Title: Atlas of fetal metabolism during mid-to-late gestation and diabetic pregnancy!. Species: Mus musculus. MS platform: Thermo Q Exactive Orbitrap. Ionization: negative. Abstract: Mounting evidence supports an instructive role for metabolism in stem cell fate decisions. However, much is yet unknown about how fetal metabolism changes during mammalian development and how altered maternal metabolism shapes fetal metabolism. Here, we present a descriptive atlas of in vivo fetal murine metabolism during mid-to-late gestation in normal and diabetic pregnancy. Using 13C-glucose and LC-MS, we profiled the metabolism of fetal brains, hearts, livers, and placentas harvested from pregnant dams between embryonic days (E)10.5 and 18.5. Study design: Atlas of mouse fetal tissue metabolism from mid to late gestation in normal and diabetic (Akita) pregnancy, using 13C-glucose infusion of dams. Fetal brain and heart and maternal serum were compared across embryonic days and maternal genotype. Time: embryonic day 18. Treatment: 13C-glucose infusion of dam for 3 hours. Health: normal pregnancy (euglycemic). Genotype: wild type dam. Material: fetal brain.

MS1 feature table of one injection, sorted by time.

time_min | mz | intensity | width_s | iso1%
16.72 | 100.9888 | 3.9e4 | 31 | -
16.72 | 167.0135 | 3.6e4 | 14 | -
16.72 | 185.0271 | 3.2e4 | 72 | -
16.72 | 302.8898 | 3.1e4 | 21 | -
16.72 | 145.0209 | 2.9e4 | 24 | -
16.72 | 141.0216 | 2.9e4 | 17 | -
16.72 | 122.9722 | 2.9e4 | 14 | -
16.72 | 352.8663 | 2.8e4 | 24 | -
16.72 | 184.9010 | 2.4e4 | 14 | -
16.72 | 164.9769 | 2.4e4 | 14 | -
16.72 | 95.0042 | 1.7e4 | 73 | -
16.77 | 538.7786 | 1.4e5 | 14 | -
16.77 | 472.8071 | 1.3e5 | 14 | -
16.77 | 122.9807 | 1.1e5 | 24 | -
16.77 | 328.8874 | 7.1e4 | 14 | -
16.77 | 82.9733 | 7.0e4 | 31 | -
16.77 | 394.8589 | 6.3e4 | 14 | -
16.77 | 124.0002 | 5.6e4 | 31 | -
16.77 | 372.8770 | 5.1e4 | 17 | -
16.77 | 188.9657 | 4.4e4 | 21 | -
16.77 | 166.9796 | 3.5e4 | 21 | -
16.77 | 184.9933 | 3.0e4 | 21 | -
16.77 | 140.9946 | 3.0e4 | 17 | -
16.77 | 114.9999 | 2.9e4 | 38 | -
16.77 | 204.9913 | 2.8e4 | 14 | -
16.77 | 144.9929 | 2.5e4 | 31 | -
16.83 | 222.9228 | 1.6e5 | 24 | -
16.83 | 100.9957 | 1.6e5 | 28 | -
16.83 | 187.9333 | 1.3e5 | 21 | -
16.83 | 488.7809 | 1.0e5 | 14 | -
16.83 | 388.8511 | 9.5e4 | 17 | -
16.83 | 410.8329 | 8.1e4 | 14 | -
16.83 | 266.9132 | 7.6e4 | 21 | -
16.83 | 184.9868 | 3.9e4 | 83 | -
16.89 | 161.9562 | 2.0e5 | 31 | -
16.89 | 178.9328 | 1.4e5 | 17 | -
16.89 | 244.9311 | 1.3e5 | 31 | -
16.89 | 426.8068 | 1.1e5 | 17 | -
16.89 | 182.8984 | 1.0e5 | 41 | -
16.89 | 138.9217 | 8.9e4 | 31 | -
16.89 | 328.8485 | 8.7e4 | 17 | -
16.89 | 138.9578 | 8.1e4 | 31 | -
16.89 | 138.8959 | 7.4e4 | 21 | -
16.89 | 586.7007 | 7.0e4 | 14 | -
16.89 | 269.8797 | 5.0e4 | 21 | -
16.89 | 204.8793 | 4.7e4 | 17 | -
16.89 | 138.9346 | 4.5e4 | 28 | -
16.89 | 366.8689 | 4.0e4 | 14 | -
16.89 | 182.8650 | 3.9e4 | 27 | -
16.89 | 204.8356 | 3.9e4 | 14 | -
16.89 | 220.8488 | 3.8e4 | 38 | -
16.89 | 184.8935 | 3.7e4 | 132 | -
16.89 | 138.9824 | 3.6e4 | 48 | -
16.89 | 222.9102 | 2.4e4 | 24 | -
16.94 | 404.8249 | 1.6e5 | 28 | -
16.94 | 344.8225 | 1.4e5 | 21 | -
16.94 | 116.9531 | 1.3e5 | 24 | -
16.94 | 564.7185 | 9.0e4 | 17 | -
16.94 | 482.7348 | 8.1e4 | 41 | -
16.94 | 72.9852 | 7.9e4 | 24 | -
16.94 | 400.7889 | 7.0e4 | 41 | -
16.94 | 158.9489 | 6.8e4 | 34 | -
16.94 | 116.9401 | 6.6e4 | 38 | -
16.94 | 504.7810 | 6.6e4 | 34 | -
16.94 | 466.7605 | 6.4e4 | 14 | -
16.94 | 216.9300 | 5.6e4 | 38 | -
16.94 | 306.8669 | 5.5e4 | 21 | -
16.94 | 220.9239 | 5.2e4 | 24 | -
16.94 | 360.8354 | 5.1e4 | 21 | -
16.94 | 163.9355 | 4.5e4 | 21 | -
16.94 | 664.6742 | 4.4e4 | 34 | -
16.94 | 220.9751 | 4.2e4 | 20 | -
16.94 | 526.7626 | 4.0e4 | 21 | -
16.94 | 566.7170 | 3.0e4 | 20 | -
16.94 | 406.8229 | 3.0e4 | 31 | -
16.94 | 166.9351 | 2.6e4 | 24 | -
16.94 | 180.9510 | 2.6e4 | 20 | -
17.00 | 238.8970 | 2.0e5 | 24 | -
17.00 | 442.7811 | 1.5e5 | 38 | -
17.00 | 72.9616 | 1.1e5 | 14 | -
17.00 | 580.6931 | 9.3e4 | 41 | -
17.00 | 285.8535 | 9.2e4 | 24 | -
17.00 | 161.0036 | 7.2e4 | 20 | -
17.00 | 542.7368 | 6.7e4 | 38 | -
17.00 | 284.8850 | 6.3e4 | 24 | -
17.00 | 116.9679 | 5.4e4 | 24 | -
17.00 | 642.6925 | 4.9e4 | 45 | -
17.00 | 582.6912 | 4.6e4 | 41 | -
17.00 | 182.9031 | 4.3e4 | 34 | -
17.00 | 444.7789 | 3.9e4 | 41 | -
17.00 | 224.8826 | 3.4e4 | 20 | -
17.00 | 644.6903 | 3.2e4 | 35 | -
17.00 | 74.9725 | 3.2e4 | 24 | -
17.00 | 240.8951 | 2.9e4 | 20 | -
17.00 | 280.8494 | 2.4e4 | 21 | -
17.00 | 118.9421 | 2.4e4 | 24 | -
17.00 | 561.7138 | 2.2e4 | 42 | -
17.00 | 742.6487 | 2.2e4 | 45 | -
17.00 | 140.0182 | 2.1e4 | 24 | -
17.00 | 704.6291 | 2.0e4 | 31 | -
17.00 | 511.7360 | 1.6e4 | 35 | -
17.06 | 458.7550 | 2.1e5 | 31 | -
17.06 | 141.9723 | 1.8e5 | 31 | -
17.06 | 242.8944 | 1.7e5 | 24 | -
17.06 | 382.8430 | 1.4e5 | 27 | -
17.06 | 256.8693 | 1.4e5 | 21 | -
17.06 | 97.9824 | 1.4e5 | 34 | -
17.06 | 360.8612 | 1.2e5 | 21 | -
17.06 | 160.9254 | 1.2e5 | 27 | -
17.06 | 460.7527 | 8.8e4 | 20 | -
17.06 | 98.9472 | 7.8e4 | 27 | -
17.06 | 159.0052 | 7.6e4 | 34 | -
17.06 | 198.8735 | 7.6e4 | 24 | -
17.06 | 174.9230 | 7.2e4 | 27 | -
17.06 | 198.8307 | 6.9e4 | 27 | -
17.06 | 620.7109 | 6.9e4 | 48 | -
17.06 | 154.8931 | 6.6e4 | 24 | -
17.06 | 416.7630 | 6.4e4 | 48 | -
17.06 | 236.8215 | 6.2e4 | 24 | -
17.06 | 376.8091 | 6.2e4 | 24 | -
17.06 | 198.9323 | 5.6e4 | 17 | -
17.06 | 236.7647 | 5.5e4 | 17 | -
17.06 | 154.8631 | 5.4e4 | 24 | -
17.06 | 203.9073 | 5.3e4 | 31 | -
17.06 | 116.9654 | 5.2e4 | 34 | -
17.06 | 202.9170 | 4.9e4 | 73 | -
17.06 | 176.9377 | 4.8e4 | 38 | -
17.06 | 392.7835 | 4.1e4 | 21 | -
17.06 | 154.9076 | 3.9e4 | 21 | -
17.06 | 604.7369 | 3.8e4 | 38 | -
17.06 | 134.9242 | 2.9e4 | 27 | -
17.06 | 160.9760 | 2.8e4 | 31 | -
17.06 | 158.9105 | 2.6e4 | 17 | -
17.06 | 150.9457 | 2.4e4 | 27 | -
17.06 | 118.9218 | 2.4e4 | 21 | -
17.06 | 720.6669 | 2.2e4 | 48 | -
17.06 | 858.5142 | 1.8e4 | 34 | -
17.06 | 640.6845 | 1.8e4 | 41 | -
17.11 | 177.9303 | 2.1e5 | 24 | -
17.11 | 414.7650 | 1.9e5 | 48 | -
17.11 | 496.7104 | 1.6e5 | 55 | -
17.11 | 115.9742 | 1.6e5 | 31 | -
17.11 | 376.7704 | 1.5e5 | 21 | -
17.11 | 474.7286 | 1.4e5 | 24 | -
17.11 | 520.7546 | 1.4e5 | 41 | -
17.11 | 536.7285 | 1.3e5 | 24 | -
17.11 | 72.9753 | 1.3e5 | 31 | -
17.11 | 240.8568 | 1.2e5 | 24 | -
17.11 | 134.9688 | 1.2e5 | 27 | -
17.11 | 72.9847 | 1.1e5 | 31 | -
17.11 | 400.8146 | 1.1e5 | 21 | -
17.11 | 558.7106 | 1.1e5 | 42 | -
17.11 | 72.9516 | 1.1e5 | 27 | -
17.11 | 512.6841 | 9.1e4 | 24 | -
17.11 | 156.9383 | 8.5e4 | 87 | -
17.11 | 430.7388 | 7.9e4 | 24 | -
17.11 | 476.7268 | 7.7e4 | 17 | -
17.11 | 232.9044 | 7.4e4 | 31 | -
17.11 | 658.6667 | 7.4e4 | 48 | -
17.11 | 538.7265 | 7.2e4 | 27 | -
17.11 | 498.7086 | 7.1e4 | 55 | -
17.11 | 154.9345 | 6.6e4 | 20 | -
17.11 | 301.8274 | 6.5e4 | 21 | -
17.11 | 72.9610 | 6.4e4 | 34 | -
17.11 | 100.9632 | 6.3e4 | 27 | -
17.11 | 636.6853 | 6.2e4 | 20 | -
17.11 | 154.9652 | 5.7e4 | 24 | -
17.11 | 340.8126 | 5.5e4 | 21 | -
17.11 | 574.6839 | 5.5e4 | 17 | -
17.11 | 498.7731 | 5.4e4 | 24 | -
17.11 | 514.6819 | 5.2e4 | 17 | -
17.11 | 159.9641 | 5.0e4 | 27 | -
17.11 | 202.9005 | 4.9e4 | 24 | -
17.11 | 522.7529 | 4.9e4 | 38 | -
17.11 | 266.0101 | 4.8e4 | 84 | -
17.11 | 598.6647 | 4.6e4 | 38 | -
17.11 | 612.6399 | 4.4e4 | 20 | -
17.11 | 634.6217 | 4.2e4 | 48 | -
17.11 | 660.6649 | 4.1e4 | 48 | -
17.11 | 238.8844 | 4.1e4 | 20 | -
17.11 | 696.6222 | 4.1e4 | 45 | -
17.11 | 622.7089 | 4.0e4 | 27 | -
17.11 | 150.9582 | 3.9e4 | 66 | -
17.11 | 220.9724 | 3.9e4 | 17 | -
17.11 | 432.7365 | 3.9e4 | 20 | -
17.11 | 196.9250 | 3.8e4 | 21 | -
17.11 | 638.6828 | 3.6e4 | 20 | -
17.11 | 97.9636 | 3.4e4 | 31 | -
17.11 | 508.7322 | 3.3e4 | 42 | -
17.11 | 141.9534 | 3.3e4 | 17 | -
17.11 | 598.7278 | 3.2e4 | 24 | -
17.11 | 219.8813 | 3.1e4 | 13 | -
17.11 | 139.9927 | 3.0e4 | 24 | -
17.11 | 182.9093 | 3.0e4 | 21 | -
17.11 | 570.6997 | 2.9e4 | 28 | -
17.11 | 620.6459 | 2.9e4 | 45 | -
17.11 | 384.8412 | 2.8e4 | 17 | -
17.11 | 95.9947 | 2.8e4 | 27 | -
17.11 | 130.9738 | 2.8e4 | 34 | -
17.11 | 341.8197 | 2.8e4 | 20 | -
